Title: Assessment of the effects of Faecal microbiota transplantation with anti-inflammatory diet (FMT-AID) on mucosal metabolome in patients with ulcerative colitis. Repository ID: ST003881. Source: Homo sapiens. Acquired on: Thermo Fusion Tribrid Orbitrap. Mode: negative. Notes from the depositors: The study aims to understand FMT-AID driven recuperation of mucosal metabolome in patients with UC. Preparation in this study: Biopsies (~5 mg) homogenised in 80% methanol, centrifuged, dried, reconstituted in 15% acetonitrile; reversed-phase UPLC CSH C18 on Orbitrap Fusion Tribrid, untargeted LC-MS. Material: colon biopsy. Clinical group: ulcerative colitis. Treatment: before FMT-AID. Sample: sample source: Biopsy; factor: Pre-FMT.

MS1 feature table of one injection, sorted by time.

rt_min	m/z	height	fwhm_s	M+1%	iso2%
10.23	431.2206	1.2e4	12	-	-
10.23	378.2767	1.0e4	12	-	-
10.23	258.9161	1.0e4	16	-	-
10.26	467.3492	1.1e5	7	-	-
10.26	595.2893	2.8e4	89	-	-
10.26	449.3105	2.4e4	11	-	-
10.26	283.1917	2.2e4	55	-	-
10.26	342.2474	1.7e4	30	-	-
10.26	289.1483	1.2e4	16	-	-
10.26	328.9040	1.0e4	9	-	-
10.26	555.2729	8.7e3	11	-	-
10.29	802.5612	1.1e5	57	52	-
10.29	826.5613	8.7e4	57	53	-
10.29	778.5612	8.0e4	80	51	-
10.29	483.2730	7.8e4	130	-	-
10.29	477.2497	5.1e4	9	-	-
10.29	854.5928	4.4e4	117	50	24
10.29	229.1810	3.9e4	14	-	-
10.29	305.2123	3.9e4	11	-	-
10.29	747.5664	3.4e4	55	-	-
10.29	392.2291	3.0e4	134	-	-
10.29	852.5774	2.5e4	55	51	-
10.29	511.3040	2.4e4	125	-	-
10.29	369.2284	1.8e4	11	-	-
10.29	531.2731	1.7e4	135	-	-
10.29	365.1405	1.6e4	125	-	-
10.29	741.5276	1.2e4	29	-	-
10.29	311.2286	1.1e4	18	-	-
10.29	568.4950	1.1e4	14	-	-
10.29	559.3045	1.0e4	9	-	-
10.29	130.9602	8.5e3	14	-	-
10.32	285.2073	8.2e4	9	-	-
10.32	509.2885	7.4e4	128	-	-
10.32	594.3780	7.3e4	14	30	-
10.32	241.1810	7.1e4	9	-	-
10.32	383.2229	6.4e4	9	-	-
10.32	437.2676	4.0e4	133	-	-
10.32	385.1998	4.0e4	7	-	-
10.32	353.2007	3.1e4	134	-	-
10.32	776.5455	2.9e4	64	57	-
